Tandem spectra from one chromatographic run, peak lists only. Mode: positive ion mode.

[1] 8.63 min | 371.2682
162.9518 322 | 234.7590 333 | 240.9220 306 | 247.2556 370 | 252.1548 354 | 258.0389 295 | 264.2731 387 | 295.2065 338 | 305.1644 322 | 362.2672 677 | 362.7604 333 | 369.4283 999 | 369.4555 285 | 371.2683 333

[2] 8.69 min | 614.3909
126.0554 227 | 138.0569 559 | 139.0591 154 | 168.0687 999 | 186.0792 251 | 204.0898 494 | 205.0916 227 | 264.2727 329 | 366.1449 460 | 502.5074 124 | 503.4973 133 | 520.5157 503 | 521.5148 249 | 522.5290 179

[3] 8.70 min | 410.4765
125.0034 83 | 135.1193 69 | 154.9483 69 | 180.9488 75 | 181.0830 71 | 186.2238 75 | 240.0393 67 | 244.1340 70 | 253.1422 69 | 311.1929 69 | 362.2657 90 | 362.7759 73 | 371.2747 78 | 410.4767 999

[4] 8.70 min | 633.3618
226.9517 409 | 277.1859 185 | 278.9082 221 | 310.1737 204 | 366.1397 250 | 404.8613 188 | 430.9079 185 | 439.2143 204 | 471.7962 195 | 493.8127 201 | 537.3478 185 | 587.3767 185 | 631.3840 217 | 633.3619 999

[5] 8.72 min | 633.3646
204.0886 303 | 226.9463 306 | 255.0202 205 | 270.0031 217 | 279.0379 193 | 358.3127 173 | 366.1330 416 | 366.1601 185 | 422.1287 165 | 430.9451 188 | 479.8274 159 | 500.8563 176 | 599.9064 179 | 633.3657 999

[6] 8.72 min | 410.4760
123.0436 91 | 162.9484 174 | 180.9614 90 | 186.2282 100 | 242.2843 141 | 264.1714 93 | 296.1818 103 | 311.2067 126 | 313.2130 115 | 344.2029 100 | 362.2735 105 | 362.7604 155 | 371.2724 96 | 410.4760 999

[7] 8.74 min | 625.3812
264.2700 999 | 265.2707 346 | 270.3270 247 | 343.1146 259 | 366.1465 338 | 503.5070 549 | 503.5456 255 | 520.5059 490 | 535.8495 271 | 616.3696 434 | 616.8773 346 | 622.0350 299 | 623.0440 394 | 625.3787 287

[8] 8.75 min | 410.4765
158.1888 135 | 162.9453 261 | 171.0293 111 | 184.0771 120 | 204.9652 122 | 213.1050 113 | 214.2484 134 | 267.8882 113 | 292.2662 111 | 313.2236 113 | 331.2272 115 | 337.2196 134 | 362.2489 117 | 410.4778 999

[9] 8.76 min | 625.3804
216.9309 321 | 264.2718 999 | 265.2757 460 | 274.0888 302 | 282.2820 390 | 367.1479 460 | 463.9743 339 | 497.7522 302 | 502.5052 502 | 518.2822 311 | 520.5182 418 | 616.3593 404 | 617.3962 288 | 622.0258 530

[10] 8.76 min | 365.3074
90.9785 453 | 149.0257 755 | 158.9625 546 | 222.9043 790 | 239.0290 558 | 273.6947 732 | 289.1444 639 | 300.8840 999 | 301.1344 593 | 301.8922 639 | 313.2130 418 | 315.1143 511 | 349.2242 360 | 363.2488 558

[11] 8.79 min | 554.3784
226.9517 321 | 227.9542 352 | 308.9132 250 | 329.1984 245 | 370.7949 336 | 380.7831 306 | 383.2999 316 | 452.3408 255 | 456.0520 250 | 476.7980 245 | 551.9721 382 | 552.3495 326 | 552.5208 255 | 554.3809 999

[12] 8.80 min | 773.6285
184.0755 999 | 185.0791 148 | 195.0050 57 | 362.9363 57 | 386.2473 53 | 549.4982 38 | 725.5511 45 | 731.5164 59 | 732.4780 41 | 733.5159 41 | 754.5524 101 | 770.5862 81 | 771.6024 40 | 773.6286 41

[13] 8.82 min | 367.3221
161.1277 867 | 172.0328 811 | 188.9148 698 | 211.0907 377 | 240.9251 679 | 251.0693 226 | 264.1165 942 | 267.9794 452 | 284.1609 811 | 297.1690 999 | 301.8883 942 | 320.9135 942 | 324.3273 377

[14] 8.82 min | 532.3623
166.0942 250 | 184.0744 250 | 211.0791 219 | 239.9684 219 | 243.9464 237 | 262.9211 272 | 329.2513 267 | 343.2030 237 | 356.8111 232 | 371.2644 289 | 371.3777 276 | 380.8064 228 | 443.5082 285 | 532.3625 999

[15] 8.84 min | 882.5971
184.0783 946 | 191.0985 529 | 329.2309 384 | 343.1736 417 | 477.3172 384 | 479.3340 470 | 481.3566 351 | 490.4000 417 | 603.5386 397 | 690.4954 351 | 744.5257 423 | 816.6255 476 | 880.7162 483 | 882.5911 999

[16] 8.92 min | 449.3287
119.0086 500 | 135.1239 791 | 139.1207 572 | 143.0066 583 | 158.9693 999 | 167.0806 687 | 195.1057 520 | 277.1958 541 | 303.1235 520 | 341.2451 520 | 359.2438 510 | 431.2840 603 | 447.2987 510 | 449.3312 853

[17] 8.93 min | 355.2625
107.9700 293 | 159.1156 299 | 168.1550 293 | 184.0663 217 | 185.0748 271 | 218.9346 369 | 222.9052 999 | 238.1130 288 | 244.8860 255 | 253.0789 217 | 264.2750 239 | 266.2795 239 | 318.3197 228 | 337.1977 326

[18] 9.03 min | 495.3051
172.1189 171 | 220.9357 164 | 225.0608 254 | 226.9580 222 | 249.1556 167 | 252.1932 265 | 277.1494 149 | 311.1910 225 | 314.8706 164 | 333.1352 131 | 357.0555 171 | 358.1583 182 | 413.2763 193 | 495.3039 999

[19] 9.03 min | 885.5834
413.2691 660 | 414.2719 380 | 495.3041 999 | 496.3105 587 | 496.3547 199 | 497.3011 145 | 536.3196 169 | 574.2733 129 | 628.5567 121 | 712.7408 145 | 762.3944 119 | 800.8051 129 | 816.6386 147 | 885.5814 131

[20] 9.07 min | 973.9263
351.1742 59 | 351.2205 39 | 354.1582 63 | 619.4144 44 | 621.3238 49 | 643.2968 999 | 644.3054 415 | 645.3062 118 | 661.3071 39 | 684.3409 48 | 780.5623 41 | 781.5571 49 | 848.5449 43 | 901.6126 49

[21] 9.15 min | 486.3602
230.9326 98 | 238.1406 100 | 262.1177 204 | 295.3296 122 | 299.1278 110 | 324.3596 108 | 326.2840 108 | 360.3272 112 | 374.2346 622 | 375.2332 210 | 376.2397 124 | 395.3433 104 | 413.1809 104 | 486.3579 999

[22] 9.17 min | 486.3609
118.0509 306 | 120.9685 264 | 158.9650 270 | 262.1072 529 | 268.2982 311 | 287.0197 282 | 326.2873 999 | 339.2070 388 | 349.1759 259 | 374.2411 805 | 376.2411 294 | 413.3427 264 | 439.3728 259 | 486.3603 676

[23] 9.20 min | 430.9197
158.9664 999 | 159.9703 257 | 184.0798 253 | 222.9430 173 | 226.9545 860 | 227.9542 274 | 300.8851 223 | 337.2196 236 | 338.1815 185 | 360.3197 223 | 365.1867 266 | 367.2929 207 | 375.2884 249 | 387.1631 164

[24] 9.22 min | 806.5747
102.0582 250 | 146.9850 321 | 179.1210 250 | 184.0759 834 | 226.9436 243 | 389.3121 298 | 420.3315 234 | 597.4814 214 | 623.4981 467 | 740.5609 211 | 747.5146 347 | 781.5406 214 | 804.5377 253 | 806.5780 999

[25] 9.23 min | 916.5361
146.9846 91 | 226.9487 162 | 311.1595 86 | 522.6028 85 | 598.4888 147 | 621.8091 89 | 721.4915 326 | 775.1024 96 | 779.5402 114 | 780.5593 999 | 781.5652 534 | 782.5857 136 | 812.7324 89 | 849.5818 134

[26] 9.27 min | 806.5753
146.9834 381 | 184.0774 624 | 226.9538 235 | 464.9136 144 | 465.2448 194 | 555.3922 146 | 623.5092 467 | 624.5179 134 | 740.5689 211 | 747.4982 484 | 748.5060 228 | 781.5568 177 | 804.6281 144 | 806.5768 999

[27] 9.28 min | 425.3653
188.0732 350 | 217.1039 311 | 222.9103 350 | 223.9128 188 | 240.9127 415 | 262.9082 227 | 337.2123 357 | 345.2154 324 | 381.3931 253 | 423.1557 253 | 425.3620 999

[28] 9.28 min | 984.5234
104.1071 277 | 352.8897 251 | 423.2416 256 | 502.5190 324 | 615.4138 293 | 742.6154 277 | 780.5537 989 | 781.5705 999 | 782.5695 471 | 814.8671 350 | 848.5555 403 | 849.5460 617 | 850.5636 277 | 853.4915 314

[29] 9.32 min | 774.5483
120.9717 88 | 164.0087 226 | 184.0756 999 | 185.0792 76 | 226.9544 74 | 463.2442 74 | 729.4857 100 | 730.4984 93 | 731.4990 165 | 732.5136 92 | 733.5271 76 | 771.5085 63 | 772.6348 190 | 774.5474 249

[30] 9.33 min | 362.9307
90.9790 209 | 131.0761 230 | 158.9678 708 | 159.9706 178 | 175.0320 226 | 225.1056 187 | 226.9542 999 | 227.9542 174 | 251.1292 191 | 253.0757 261 | 284.8995 213 | 300.8943 239 | 301.8804 348 | 361.1588 178

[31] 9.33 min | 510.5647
153.1303 271 | 172.1216 226 | 206.0122 289 | 235.1037 311 | 240.9282 226 | 258.2787 235 | 282.3166 369 | 313.2025 266 | 373.1748 280 | 434.8291 213 | 492.5524 440 | 493.5501 218 | 508.5374 209 | 510.5658 999

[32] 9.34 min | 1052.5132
593.4699 193 | 699.0618 176 | 713.5008 210 | 780.5642 999 | 781.5849 239 | 782.6171 239 | 810.7535 201 | 848.5445 218 | 849.5887 206 | 885.6447 180 | 892.7603 189 | 908.5519 201 | 917.5182 180 | 968.7496 222

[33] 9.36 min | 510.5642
225.1145 198 | 240.2645 187 | 240.9216 169 | 254.2803 208 | 255.2873 152 | 258.2754 184 | 268.3021 138 | 280.0894 169 | 282.3111 169 | 287.3199 212 | 344.2029 155 | 481.2540 141 | 492.5576 339 | 510.5670 999

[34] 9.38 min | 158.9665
131.0556 313 | 145.0824 337 | 146.0867 999 | 147.0184 319

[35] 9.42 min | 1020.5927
184.0852 153 | 226.9615 115 | 405.9313 133 | 406.9945 143 | 472.8992 125 | 477.3501 122 | 608.8975 115 | 780.5752 135 | 807.5792 133 | 884.6227 999 | 884.8809 130 | 885.6182 415 | 885.7059 117 | 886.6204 298

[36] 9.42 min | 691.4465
184.0737 353 | 185.0721 134 | 200.9505 141 | 223.0886 146 | 251.0902 385 | 386.1730 137 | 495.4372 141 | 530.8198 137 | 631.4241 148 | 632.4219 139 | 633.4310 141 | 633.4961 137 | 689.5316 175 | 691.4456 999

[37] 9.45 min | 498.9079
90.9785 329 | 134.9991 373 | 137.0568 354 | 144.9289 392 | 158.9662 803 | 219.1800 613 | 226.9530 999 | 228.9619 373 | 316.8549 411 | 353.1641 544 | 422.3046 329 | 435.2027 329 | 497.2329 335 | 497.3278 405

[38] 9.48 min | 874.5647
123.0591 164 | 175.0083 122 | 226.9532 185 | 430.9121 118 | 632.4346 118 | 671.7506 118 | 697.5373 155 | 747.4960 183 | 780.5986 124 | 806.4977 132 | 806.5755 999 | 807.5790 550 | 808.5869 118 | 871.7047 143

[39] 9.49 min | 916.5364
226.9525 362 | 363.9327 243 | 487.0211 199 | 521.6314 233 | 605.4028 211 | 712.7780 259 | 721.4892 366 | 751.4274 217 | 780.5586 999 | 781.5580 394 | 781.6114 199 | 806.5825 214 | 850.5811 217 | 862.6208 211

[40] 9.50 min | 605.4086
146.9774 143 | 179.0691 122 | 200.9564 143 | 225.0783 334 | 226.9523 185 | 243.0923 126 | 327.1218 139 | 364.3087 128 | 493.2829 166 | 494.2719 151 | 545.3926 374 | 560.6435 132 | 603.5043 122 | 605.4085 999

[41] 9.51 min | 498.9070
90.9804 167 | 158.9664 999 | 181.0921 315 | 198.9665 194 | 226.9534 490 | 257.1254 202 | 315.1603 167 | 322.8631 210 | 330.1994 194 | 396.3292 187 | 451.4947 171 | 496.3413 171 | 497.2551 210 | 497.3369 198

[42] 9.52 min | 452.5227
97.0819 88 | 181.9904 94 | 214.2484 69 | 225.1504 63 | 242.2831 88 | 256.2963 104 | 322.2447 77 | 337.1575 77 | 371.1591 69 | 383.2921 69 | 385.1998 71 | 413.2659 61 | 414.3347 66 | 452.5226 999

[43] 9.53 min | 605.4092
97.0289 75 | 134.0757 70 | 146.9870 80 | 207.0652 120 | 225.0774 499 | 226.0844 109 | 226.9532 124 | 253.1422 96 | 313.0651 77 | 402.8616 78 | 493.2811 106 | 545.3834 312 | 602.4411 150 | 605.4086 999

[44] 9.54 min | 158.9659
106.0677 556 | 117.0584 460 | 118.0704 365 | 146.0871 999

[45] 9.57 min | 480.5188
130.1617 108 | 137.0603 96 | 203.0181 77 | 230.9386 90 | 242.2862 106 | 256.2612 102 | 264.2692 77 | 270.3237 96 | 280.3026 75 | 302.1576 85 | 378.8903 96 | 442.3062 111 | 478.5379 80 | 480.5184 999

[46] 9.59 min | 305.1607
91.0555 602 | 91.1095 145 | 136.1090 389 | 210.1491 442 | 211.9242 183 | 212.2497 404 | 281.9009 46 | 291.1785 351 | 305.1573 999

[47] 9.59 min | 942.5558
158.9750 292 | 261.1428 286 | 524.6174 302 | 620.7922 292 | 747.4937 373 | 781.5819 459 | 782.5782 292 | 806.5667 664 | 807.5861 999 | 808.5179 297 | 808.5887 356 | 809.5583 297 | 834.7114 308 | 854.5383 302

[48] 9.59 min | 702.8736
184.0767 617 | 226.9548 999 | 265.2497 237 | 339.2927 234 | 339.3243 191 | 339.3500 159 | 340.2957 321 | 362.9316 228 | 502.5012 141 | 561.5401 141 | 571.3582 162 | 573.3007 139 | 699.5427 234 | 700.4800 212

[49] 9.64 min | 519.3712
181.9474 130 | 184.0798 116 | 270.3270 96 | 295.0629 98 | 314.8671 90 | 333.1751 94 | 351.2168 89 | 407.2401 170 | 408.2429 194 | 419.2306 90 | 430.8584 114 | 517.3086 121 | 517.3779 154 | 519.3696 999

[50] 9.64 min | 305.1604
91.0715 423 | 131.0921 438 | 188.1278 353 | 200.9167 384 | 212.2370 999 | 213.2591 330 | 280.1727 353 | 288.1571 584

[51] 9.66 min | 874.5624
184.0771 157 | 211.0907 112 | 393.1935 114 | 495.2069 109 | 534.5330 118 | 537.9340 130 | 603.5386 114 | 738.5638 157 | 747.4930 334 | 748.4927 131 | 806.5803 999 | 807.5847 515 | 808.5696 171 | 808.6186 166

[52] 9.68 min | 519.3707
135.0037 296 | 150.1259 154 | 158.9600 133 | 200.9551 222 | 306.2013 139 | 318.9059 139 | 381.4125 157 | 385.1764 196 | 407.2430 256 | 459.4243 141 | 480.5252 167 | 517.3870 267 | 517.4172 149 | 519.3741 999

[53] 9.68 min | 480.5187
162.9416 66 | 163.1526 82 | 179.1050 96 | 200.9251 65 | 222.9043 70 | 225.0757 69 | 230.9396 75 | 240.9158 78 | 249.1588 88 | 256.2628 193 | 266.0964 131 | 312.0905 73 | 422.3618 85 | 480.5182 999

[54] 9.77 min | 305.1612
102.0903 350 | 212.2410 539 | 213.2474 306 | 275.1651 328 | 305.1590 999

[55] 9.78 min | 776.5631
146.9830 642 | 164.0102 313 | 184.0752 999 | 185.0769 417 | 226.9543 626 | 387.2865 578 | 392.3155 349 | 513.4366 305 | 597.4904 433 | 721.4920 810 | 729.5273 369 | 731.5024 361 | 732.5086 521 | 733.5113 457

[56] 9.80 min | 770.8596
104.1071 70 | 125.0030 66 | 164.0118 104 | 184.0764 999 | 185.0797 112 | 195.0022 136 | 226.9547 306 | 362.9345 228 | 430.9212 83 | 618.8301 64 | 700.5647 74 | 709.5165 143 | 710.5381 111 | 768.5855 216

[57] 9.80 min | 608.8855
129.9847 153 | 135.0036 160 | 158.9693 277 | 200.9548 999 | 202.9926 147 | 208.1085 193 | 219.1055 178 | 226.9524 277 | 247.2118 153 | 251.2396 169 | 265.9698 247 | 282.3154 334 | 336.9289 391 | 606.4341 153

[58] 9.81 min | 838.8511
146.9798 507 | 184.0736 581 | 226.9541 951 | 362.9300 999 | 363.9289 349 | 391.3882 402 | 430.9133 650 | 431.9342 328 | 603.8369 296 | 632.2495 322 | 771.5134 338 | 776.5766 349 | 835.6531 476 | 836.6724 370

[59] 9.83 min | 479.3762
140.9671 666 | 158.9700 517 | 185.0775 643 | 228.2337 666 | 245.0823 678 | 257.2179 528 | 270.3205 781 | 274.1921 539 | 322.8738 517 | 354.8627 539 | 413.2618 643 | 464.5233 539 | 476.3375 528 | 479.3737 999

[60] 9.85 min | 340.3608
95.0842 273 | 102.0939 247 | 109.1021 294 | 130.1209 300 | 133.9812 294 | 135.0032 531 | 149.1302 195 | 172.1670 368 | 173.1780 237 | 200.2064 279 | 237.2478 216 | 242.2522 184 | 270.2779 279 | 340.3616 999

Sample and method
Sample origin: Homo sapiens
Mass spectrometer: maXis
This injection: method: Bruker maXis qTOF, positive mode, LC-MS/MS; material: sputum; clinical group: cystic fibrosis; extract: ethyl acetate then methanol
Title: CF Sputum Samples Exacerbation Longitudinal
